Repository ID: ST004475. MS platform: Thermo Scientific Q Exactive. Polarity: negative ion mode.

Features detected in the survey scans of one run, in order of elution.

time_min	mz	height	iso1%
2.56	190.037	1.9e5	-
2.56	176.981	6.2e4	-
2.56	208.991	6.1e4	-
2.56	200.961	5.9e4	-
2.56	139.985	5.0e4	-
2.56	180.860	4.3e4	-
2.56	108.030	4.1e4	-
2.56	152.937	3.9e4	-
2.56	178.978	3.0e4	-
2.57	88.004	1.6e5	-
2.57	160.935	1.5e5	-
2.57	176.961	1.5e5	-
2.57	99.009	1.3e5	-
2.57	197.958	1.1e5	-
2.57	173.968	1.1e5	-
2.57	132.946	5.3e4	-
2.57	132.954	4.3e4	-
2.57	159.939	3.9e4	-
2.57	130.017	3.5e4	-
2.57	199.964	3.4e4	-
2.58	216.981	2.6e5	-
2.58	252.942	1.7e5	-
2.58	257.819	9.1e4	-
2.58	255.822	8.3e4	-
2.58	149.024	7.5e4	-
2.58	254.939	6.3e4	-
2.58	131.014	5.0e4	-
2.58	319.140	4.2e4	-
2.58	218.031	3.8e4	-
2.58	148.028	3.5e4	-
2.59	192.959	1.6e5	-
2.59	302.066	8.1e4	-
2.59	279.039	7.4e4	-
2.59	218.965	7.1e4	-
2.59	258.921	4.3e4	-
2.59	276.978	3.7e4	-
2.59	194.906	3.5e4	-
2.59	304.063	3.3e4	-
2.60	128.999	3.0e5	-
2.60	225.026	2.8e5	-
2.60	94.965	1.9e5	-
2.60	166.835	1.4e5	-
2.60	307.112	1.2e5	-
2.60	130.957	1.1e5	-
2.60	166.836	1.0e5	-
2.60	330.919	9.0e4	34
2.60	79.957	8.5e4	-
2.60	122.976	7.4e4	-
2.60	150.887	7.0e4	-
2.60	168.832	5.1e4	-
2.60	138.056	4.5e4	-
2.60	155.046	3.6e4	-
2.61	223.029	3.0e5	-
2.61	159.905	2.6e5	10
2.61	150.056	2.0e5	-
2.61	322.077	1.3e5	-
2.61	115.004	8.5e4	-
2.61	189.034	8.2e4	-
2.61	152.884	8.0e4	-
2.61	119.976	7.7e4	-
2.61	204.043	7.6e4	-
2.61	228.026	6.1e4	-
2.61	97.965	6.0e4	-
2.61	261.055	5.9e4	-
2.61	252.045	5.1e4	-
2.61	77.015	4.7e4	-
2.61	165.981	4.1e4	-
2.61	162.982	3.7e4	-
2.61	178.018	3.7e4	-
2.61	317.059	3.6e4	-
2.61	281.036	3.6e4	-
2.61	186.958	3.5e4	-
2.61	162.772	3.3e4	-
2.61	146.046	3.2e4	-
2.62	132.900	3.5e5	-
2.62	244.100	3.5e5	-
2.62	126.905	2.8e5	-
2.62	169.833	2.8e5	-
2.62	158.847	2.4e5	-
2.62	99.009	2.0e5	-
2.62	166.051	1.9e5	-
2.62	417.322	1.8e5	-
2.62	186.925	1.4e5	-
2.62	111.009	1.2e5	-
2.62	171.832	1.1e5	-
2.62	124.988	1.1e5	-
2.62	112.988	1.1e5	-
2.62	245.103	1.1e5	-
2.62	213.052	1.0e5	-
2.62	243.010	1.0e5	-
2.62	280.076	9.5e4	-
2.62	166.833	9.4e4	-
2.62	243.103	9.0e4	-
2.62	151.874	6.4e4	-
2.62	145.014	6.4e4	-
2.62	138.890	5.7e4	-
2.62	250.048	5.0e4	-
2.62	319.056	4.8e4	-
2.62	130.992	4.5e4	-
2.62	242.042	4.4e4	-
2.62	326.111	3.3e4	-
2.63	167.837	3.5e5	-
2.63	172.842	3.2e5	-
2.63	174.839	3.0e5	-
2.63	154.869	1.3e5	-
2.63	176.836	9.6e4	-
2.63	197.897	8.8e4	-
2.63	195.898	7.2e4	-
2.63	189.861	5.5e4	-
2.63	211.036	4.5e4	-
2.63	199.896	4.1e4	-
2.63	124.984	3.7e4	-
2.63	162.906	3.2e4	-
2.63	129.006	3.0e4	-
2.63	76.012	3.0e4	-
2.64	140.994	2.1e5	-
2.64	196.811	1.7e5	-
2.64	171.831	7.2e4	-
2.64	169.835	4.7e4	-
2.64	332.916	3.9e4	-
2.64	84.022	3.9e4	-
2.64	175.840	3.5e4	-
2.64	112.015	3.4e4	-
2.64	356.915	3.0e4	-
2.65	157.863	1.0e5	-
2.65	173.829	4.9e4	-
2.66	140.963	2.6e5	-
2.66	156.866	1.0e5	-
2.66	203.799	7.9e4	-
2.66	199.714	4.3e4	-
2.66	173.843	3.2e4	-
2.66	111.947	3.0e4	-
2.67	84.028	1.7e5	-
2.67	142.991	8.9e4	-
2.67	83.001	7.1e4	-
2.67	177.845	6.7e4	-
2.67	179.842	6.2e4	-
2.67	266.804	5.4e4	-
2.67	210.842	4.3e4	-
2.67	248.973	4.0e4	-
2.67	221.852	3.8e4	-
2.67	191.859	3.5e4	-
2.68	269.212	6.7e4	-
2.68	270.798	6.0e4	-
2.68	208.845	3.9e4	-
2.68	141.995	3.6e4	-
2.68	219.855	3.3e4	-
2.68	157.994	3.2e4	-
2.69	268.801	8.4e4	-
2.69	418.326	4.3e4	-
2.69	141.030	3.6e4	-
2.70	140.964	2.8e5	-
2.70	186.104	2.4e5	-
2.70	139.998	9.4e4	-
2.70	127.015	3.4e4	-
2.71	119.947	3.5e5	-
2.71	189.858	6.6e4	-
2.71	127.997	6.3e4	-
2.71	72.993	5.9e4	-
2.71	154.051	3.1e4	-
2.72	179.038	1.3e5	-
2.72	121.944	1.1e5	-
2.73	187.861	9.6e4	-
2.73	158.989	4.9e4	-
2.74	141.071	2.8e5	-
2.74	157.037	2.1e5	-
2.74	165.837	6.1e4	-
2.74	141.868	4.4e4	-
2.74	198.892	3.0e4	-
2.75	123.989	4.7e4	-
2.76	127.001	2.2e5	-
2.76	97.030	5.9e4	-
2.78	155.010	5.8e4	-
2.79	88.997	7.6e4	-
2.79	182.922	3.2e4	-
2.80	171.103	2.8e5	-
2.80	83.001	5.2e4	-
2.80	162.042	4.8e4	-
2.80	299.006	3.9e4	-
2.80	118.030	3.7e4	-
2.81	139.015	3.5e4	-
2.81	128.045	3.4e4	-
2.82	92.034	1.7e5	-
2.82	182.921	4.3e4	-
2.82	222.937	4.1e4	-
2.82	176.002	3.9e4	-
2.83	155.874	2.9e5	-
2.83	133.031	6.1e4	-
2.83	115.021	5.7e4	-
2.83	159.869	4.9e4	-
2.83	120.987	3.8e4	-
2.84	140.964	2.5e5	-
2.84	203.023	7.4e4	-
2.84	232.975	4.0e4	-
2.84	171.027	3.3e4	-
2.85	89.051	8.1e4	-
2.86	179.038	1.3e5	-
2.87	157.872	1.2e5	-
2.88	180.924	1.7e5	-
2.88	138.860	1.0e5	-
2.88	164.042	7.7e4	-
2.88	246.981	7.1e4	-
2.88	174.992	7.0e4	-
2.88	182.922	6.1e4	-
2.89	183.103	9.6e4	-
2.89	164.140	8.3e4	-
2.89	219.077	7.0e4	-
2.89	157.871	6.4e4	-
2.89	305.023	4.8e4	-
2.89	103.025	4.7e4	-
2.89	168.013	4.1e4	-
2.89	137.991	3.7e4	-
2.90	142.998	1.8e5	-
2.90	165.038	1.6e5	-
2.90	136.862	1.4e5	-
2.91	158.939	9.8e4	-
2.91	82.041	7.4e4	-
2.91	243.103	6.2e4	-
2.91	147.066	5.1e4	-
2.91	164.984	3.8e4	-
2.91	113.989	3.6e4	-
2.91	307.096	3.1e4	-
2.92	179.038	1.5e5	-
2.92	160.936	1.2e5	-
2.92	182.922	5.0e4	-
2.92	159.939	4.7e4	-
2.93	223.020	3.3e5	-
2.93	244.100	2.4e5	-
2.93	143.021	2.1e5	-
2.93	138.988	1.5e5	-
2.93	88.040	1.4e5	-
2.93	143.991	1.1e5	-
2.93	300.106	7.6e4	-
2.93	222.030	7.2e4	-
2.93	202.029	4.2e4	-
2.94	146.082	1.6e5	-
2.94	83.050	3.7e4	-
2.94	153.031	3.7e4	-
2.94	80.917	3.4e4	-
2.94	172.106	3.1e4	-
2.95	175.025	1.6e5	-
2.95	116.044	6.6e4	-
2.95	181.009	5.6e4	-
2.95	437.214	4.2e4	-
2.96	151.026	6.9e4	-
2.96	165.069	5.6e4	-
2.96	133.051	5.2e4	-
2.96	283.972	3.5e4	-
2.96	219.101	3.1e4	-
2.96	84.009	3.1e4	-
2.96	161.036	3.0e4	-
2.96	85.004	3.0e4	-
2.97	140.964	2.1e5	-
2.97	162.056	1.5e5	-
2.97	137.024	1.2e5	-
2.97	116.051	1.2e5	-
2.97	285.086	9.4e4	-
2.97	185.118	9.3e4	-
2.97	236.005	6.8e4	-
2.97	158.061	5.8e4	-
2.97	118.066	5.3e4	-
2.97	328.078	4.8e4	-
2.97	121.072	4.7e4	-
2.97	182.922	4.5e4	-
2.97	220.110	4.4e4	-
2.97	249.049	4.3e4	-
2.97	322.077	3.7e4	-
2.97	191.092	3.6e4	-
2.97	142.066	3.5e4	-
2.97	156.067	3.0e4	-
2.98	234.976	7.8e4	-
2.98	165.056	6.6e4	-
2.98	204.971	5.7e4	-
2.98	199.134	5.7e4	-
2.98	216.088	4.3e4	-
2.98	236.971	4.1e4	-
2.98	216.041	4.1e4	-
2.99	157.077	3.8e4	-
3.00	295.050	6.3e4	-
3.00	303.029	3.7e4	-
3.00	153.092	3.2e4	-
3.01	127.897	3.3e5	-
3.01	254.015	1.7e5	-
3.01	144.045	1.2e5	-
3.01	253.031	8.0e4	-
3.01	349.187	3.1e4	-
3.02	187.861	3.3e4	-
3.03	208.985	3.2e5	-
3.03	99.926	1.1e5	-
3.03	144.992	4.0e4	-
3.03	288.014	3.6e4	-
3.04	157.087	2.3e5	-
3.04	322.069	1.0e5	-
3.04	143.916	9.2e4	-
3.04	229.144	3.7e4	-
3.06	134.866	3.4e5	-
3.06	123.045	3.5e4	-
3.06	139.051	3.3e4	-
3.07	271.004	3.4e5	-
3.07	141.056	6.9e4	-
3.08	384.088	1.9e5	-
3.08	74.024	1.4e5	-
3.08	131.084	7.0e4	-
3.08	83.050	3.3e4	-
3.09	199.061	5.9e4	-
3.09	181.029	5.6e4	-
3.09	215.104	5.2e4	-
3.09	126.020	5.0e4	-
3.09	197.082	4.5e4	-
3.09	180.981	4.3e4	-
3.09	286.141	3.2e4	-
3.10	185.022	2.0e5	-
3.10	319.094	1.6e5	-
3.10	349.081	1.4e5	-
3.10	259.073	1.4e5	-
3.10	144.030	1.3e5	-
3.10	173.093	1.1e5	-
3.10	201.113	1.0e5	-
3.10	112.041	9.6e4	-
3.10	279.095	8.7e4	-
3.10	249.098	7.9e4	-
3.10	250.068	7.6e4	-
3.10	238.088	7.0e4	-
3.10	287.034	6.0e4	-
3.10	475.190	5.9e4	-
3.10	199.038	5.9e4	-
3.10	215.067	5.3e4	-
3.10	497.172	5.0e4	-
3.10	196.073	4.5e4	-
3.10	145.062	4.5e4	-
3.10	230.103	4.4e4	-
3.10	132.030	4.4e4	-
3.10	133.014	4.3e4	-
3.10	157.014	4.2e4	-
3.10	127.051	4.2e4	-
3.10	215.129	4.0e4	-
3.11	135.030	3.2e5	-
3.11	171.066	3.0e5	-
3.11	337.044	2.8e5	-
3.11	125.007	2.3e5	-
3.11	184.958	1.6e5	-
3.11	350.109	1.6e5	-
3.11	105.019	1.5e5	-
3.11	181.014	1.4e5	-
3.11	102.020	1.3e5	-
3.11	173.057	1.3e5	-
3.11	360.071	1.3e5	-
3.11	278.070	1.2e5	-
3.11	527.134	1.1e5	-
3.11	200.020	1.1e5	-
3.11	263.113	9.5e4	-
3.11	125.004	8.9e4	-
3.11	215.056	8.6e4	-
3.11	201.040	8.5e4	-
3.11	207.956	7.3e4	-
3.11	149.045	7.1e4	-
3.11	299.092	6.7e4	-
3.11	229.108	6.3e4	-
3.11	247.082	5.9e4	-
3.11	250.039	5.7e4	-
3.11	239.023	5.4e4	-
3.11	182.997	5.4e4	-
3.11	273.098	5.1e4	-
3.11	247.119	5.0e4	-
3.11	170.046	5.0e4	-
3.11	276.055	4.8e4	-
3.11	418.000	4.5e4	-
3.11	156.030	4.5e4	-
3.11	344.098	4.3e4	-
3.11	199.969	3.8e4	-
3.11	141.092	3.6e4	-
3.11	303.109	3.5e4	-
3.11	273.000	3.5e4	-
3.11	227.092	3.5e4	-
3.11	155.046	3.4e4	-
3.11	207.030	3.2e4	-
3.11	287.114	3.1e4	-
3.12	99.006	2.7e5	-
3.12	249.022	2.6e5	-
3.12	252.055	2.6e5	-
3.12	238.039	2.4e5	-
3.12	71.014	2.4e5	-
3.12	219.087	2.3e5	-
3.12	96.960	2.2e5	-
3.12	154.966	1.6e5	-
3.12	203.092	1.4e5	-
3.12	127.077	1.2e5	-
3.12	93.035	1.1e5	-
3.12	217.108	1.1e5	-
3.12	143.035	9.0e4	-
3.12	203.056	9.0e4	-
3.12	191.020	8.8e4	-
3.12	238.091	7.5e4	-
3.12	227.937	7.4e4	-
3.12	261.098	6.4e4	-
3.12	229.072	5.8e4	-
3.12	221.067	5.8e4	-
3.12	262.003	5.8e4	-
3.12	182.046	5.6e4	-
3.12	185.045	5.0e4	-
